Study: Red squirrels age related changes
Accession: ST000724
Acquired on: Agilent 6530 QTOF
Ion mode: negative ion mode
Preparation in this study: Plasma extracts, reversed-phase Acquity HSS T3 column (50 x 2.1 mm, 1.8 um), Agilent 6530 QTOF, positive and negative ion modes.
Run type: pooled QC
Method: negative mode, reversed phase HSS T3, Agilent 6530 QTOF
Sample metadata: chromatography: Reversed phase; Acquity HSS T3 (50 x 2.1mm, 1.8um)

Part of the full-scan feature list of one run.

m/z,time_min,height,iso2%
861.552,26.28,1.6e3,-
102.940,26.29,3.3e3,-
914.605,26.29,1.5e3,-
782.565,26.29,1.5e3,-
836.590,26.29,1.2e3,-
321.211,26.30,1.5e3,-
884.637,26.31,1.8e3,-
830.602,26.31,1.7e3,-
303.899,26.31,1.5e3,-
184.905,26.33,1.3e3,-
465.304,26.34,5.5e3,-
200.859,26.34,2.3e3,-
268.847,26.34,1.2e3,-
174.881,26.35,1.2e3,-
201.887,26.36,1.5e3,-
249.846,26.36,1.2e3,-
164.923,26.37,1.8e3,-
466.308,26.37,1.8e3,-
859.538,26.37,1.5e3,-
278.875,26.38,1.5e3,-
102.954,26.39,2.2e3,-
230.871,26.39,2.0e3,-
284.877,26.39,1.5e3,-
184.909,26.39,1.5e3,-
207.836,26.41,2.2e3,-
885.555,26.41,1.7e3,-
183.856,26.41,1.5e3,-
830.589,26.41,1.4e3,-
102.940,26.44,2.9e3,-
102.934,26.45,2.8e3,-
890.610,26.45,1.2e3,-
808.598,26.46,1.2e3,62
818.628,26.46,5.4e3,18
162.840,26.46,1.2e3,-
173.927,26.47,6.2e3,-
173.958,26.47,3.7e3,-
917.604,26.48,2.8e3,31
968.629,26.48,1.7e3,-
985.590,26.48,1.3e3,-
899.646,26.49,7.1e3,19
821.630,26.49,5.5e3,44
918.599,26.49,1.7e3,-
957.604,26.49,1.6e3,48
799.566,26.49,1.3e3,-
730.576,26.50,8.2e3,13
967.632,26.50,3.0e3,-
889.616,26.50,2.7e3,-
780.589,26.50,2.1e3,28
218.955,26.51,2.2e3,-
203.972,26.51,2.1e3,-
798.563,26.51,2.1e3,-
352.914,26.52,1.3e3,-
138.895,26.53,1.7e3,-
184.908,26.54,1.4e3,-
654.559,26.56,1.6e3,48
750.536,26.56,1.6e3,-
146.924,26.56,2.9e3,-
102.954,26.57,2.0e3,-
834.623,26.58,4.5e3,-
242.943,26.58,1.3e3,-
902.611,26.60,1.5e3,-
835.625,26.61,2.3e3,-
944.620,26.61,1.5e3,-
847.644,26.61,4.9e3,48
915.634,26.61,2.4e3,59
983.617,26.61,1.6e3,52
182.900,26.61,1.4e3,-
226.978,26.61,1.4e3,-
925.662,26.62,6.5e3,17
630.559,26.62,3.4e3,43
726.534,26.63,3.2e3,24
640.589,26.63,1.6e3,-
993.648,26.64,2.6e3,25
943.621,26.64,2.1e3,-
303.896,26.65,1.2e3,-
159.947,26.68,1.6e3,-
230.874,26.68,1.4e3,-
754.576,26.69,1.2e3,-
972.665,26.70,1.4e3,-
674.587,26.71,8.4e3,43
684.616,26.71,3.9e3,12
776.552,26.71,1.6e3,30
768.566,26.72,1.5e3,-
249.843,26.73,1.3e3,-
164.924,26.76,2.0e3,-
629.493,26.76,2.3e3,43
138.893,26.80,1.7e3,-
164.920,26.81,1.6e3,-
928.623,26.81,1.5e3,-
860.638,26.82,3.9e3,-
173.927,26.83,4.7e3,-
738.534,26.83,3.7e3,-
248.963,26.83,2.5e3,-
652.588,26.84,1.4e3,-
642.559,26.85,2.7e3,49
861.631,26.85,2.2e3,-
780.594,26.86,1.7e3,-
138.895,26.87,1.9e3,-
268.846,26.87,1.4e3,-
796.577,26.90,5.8e3,35
102.940,26.90,3.5e3,-
700.601,26.91,2.4e3,61
887.569,26.91,2.0e3,-
164.925,26.91,1.8e3,-
756.590,26.95,1.7e3,-
249.845,26.95,1.4e3,-
200.859,26.97,2.2e3,-
888.569,26.99,1.3e3,-
284.878,27.00,2.0e3,-
201.884,27.00,1.3e3,-
135.897,27.01,1.7e3,-
199.852,27.01,1.3e3,-
667.308,27.02,1.3e3,-
102.940,27.03,3.1e3,-
230.871,27.03,2.8e3,-
180.973,27.03,1.6e3,-
259.872,27.04,1.9e3,-
102.934,27.06,3.1e3,-
164.921,27.08,1.7e3,-
249.845,27.08,1.3e3,-
655.508,27.10,6.3e3,44
665.537,27.10,1.5e3,18
184.907,27.11,1.4e3,-
174.881,27.11,1.3e3,-
102.954,27.11,2.4e3,-
981.651,27.14,1.6e3,-
159.946,27.14,1.5e3,-
218.956,27.15,1.5e3,-
201.887,27.16,1.4e3,-
913.663,27.16,3.4e3,-
835.646,27.16,2.4e3,52
931.614,27.16,1.3e3,-
231.929,27.16,1.3e3,-
903.634,27.17,1.3e3,-
914.665,27.19,2.0e3,-
164.924,27.19,1.9e3,-
226.978,27.23,1.4e3,-
188.903,27.25,1.7e3,-
201.887,27.25,1.4e3,-
249.843,27.26,1.6e3,-
102.954,27.28,2.5e3,-
278.875,27.28,1.3e3,-
102.942,27.29,3.0e3,-
911.655,27.29,1.6e3,-
284.877,27.31,1.9e3,-
423.420,27.32,1.2e3,-
910.655,27.33,2.3e3,-
173.926,27.44,4.0e3,-
886.653,27.44,3.7e3,-
102.938,27.44,3.3e3,-
887.630,27.44,2.4e3,-
688.602,27.46,3.6e3,41
954.639,27.46,1.4e3,-
698.631,27.46,1.7e3,-
284.878,27.47,2.1e3,-
218.957,27.52,1.6e3,-
164.922,27.53,1.8e3,-
230.871,27.55,2.6e3,-
666.604,27.56,6.7e3,17
658.575,27.56,6.4e3,10
657.579,27.58,6.7e3,-
226.977,27.59,1.3e3,-
184.910,27.63,1.3e3,-
861.549,27.63,1.2e3,-
182.900,27.64,1.3e3,-
859.535,27.67,3.2e3,-
200.859,27.68,2.8e3,-
102.943,27.69,3.2e3,-
199.850,27.69,1.3e3,-
132.869,27.71,1.6e3,-
188.903,27.75,1.7e3,-
692.621,27.76,2.5e3,-
682.592,27.77,4.9e3,43
779.569,27.79,5.1e3,13
693.622,27.79,1.3e3,-
174.879,27.82,1.4e3,-
102.934,27.84,3.7e3,-
102.954,27.84,2.8e3,-
184.908,27.84,1.4e3,-
115.921,27.85,3.1e3,-
201.882,27.87,1.2e3,-
137.896,27.87,1.3e3,-
102.941,27.89,3.3e3,-
164.921,27.89,1.9e3,-
475.289,27.89,1.7e3,-
173.928,27.91,5.2e3,-
191.861,27.92,1.3e3,-
995.667,27.93,1.6e3,-
289.919,27.93,1.5e3,-
159.947,27.95,1.7e3,-
231.930,27.95,1.5e3,-
207.923,27.95,1.5e3,-
917.651,27.95,1.4e3,-
985.635,27.95,1.3e3,-
849.663,27.96,2.7e3,43
927.678,27.97,3.9e3,23
850.663,27.97,1.5e3,40
192.928,27.97,1.2e3,-
242.943,27.99,1.4e3,-
200.861,28.01,1.7e3,-
201.886,28.02,1.5e3,-
255.233,28.11,1.3e3,-
218.957,28.17,1.7e3,-
249.843,28.17,1.4e3,-
754.566,28.19,4.1e3,22
132.869,28.20,1.5e3,-
658.591,28.21,2.3e3,42
188.903,28.25,1.6e3,-
164.923,28.26,2.2e3,-
259.872,28.26,1.4e3,-
102.942,28.27,3.3e3,-
159.947,28.27,1.3e3,-
702.618,28.32,3.6e3,-
102.945,28.35,2.8e3,-
703.623,28.35,1.7e3,-
704.619,28.35,1.6e3,-
712.647,28.35,1.6e3,-
138.896,28.42,1.4e3,-
673.594,28.46,1.7e3,-
680.621,28.47,4.3e3,16
138.894,28.52,1.3e3,-
102.943,28.58,2.8e3,-
835.535,28.64,1.7e3,-
184.909,28.67,1.3e3,-
188.905,28.67,1.3e3,-
102.954,28.76,2.7e3,-
164.924,28.82,1.8e3,-
101.024,28.87,2.8e3,-
201.884,28.88,1.5e3,-
102.934,28.90,3.3e3,-
102.954,28.90,2.6e3,-
164.925,28.97,1.7e3,-
859.537,28.97,1.5e3,-
138.896,28.98,1.5e3,-
810.530,29.00,1.8e3,-
101.025,29.01,2.6e3,-
173.958,29.01,1.6e3,-
284.876,29.04,1.8e3,-
226.978,29.06,1.4e3,-
201.885,29.12,1.4e3,-
218.958,29.13,1.6e3,-
284.878,29.14,1.5e3,-
132.869,29.15,1.7e3,-
102.947,29.20,2.6e3,-
164.923,29.21,1.7e3,-
768.582,29.22,1.5e3,-
914.686,29.32,1.3e3,-
115.956,29.38,1.4e3,-
956.983,29.51,1.3e3,-
230.875,29.52,1.6e3,-
694.636,29.55,6.1e3,-
201.887,29.56,1.3e3,-
695.640,29.57,2.8e3,-
259.871,29.65,1.3e3,-
230.869,29.67,1.8e3,-
138.894,29.75,1.5e3,-
207.923,29.79,1.4e3,-
102.944,29.80,2.8e3,-
888.567,29.87,1.3e3,-
138.895,29.90,1.3e3,-
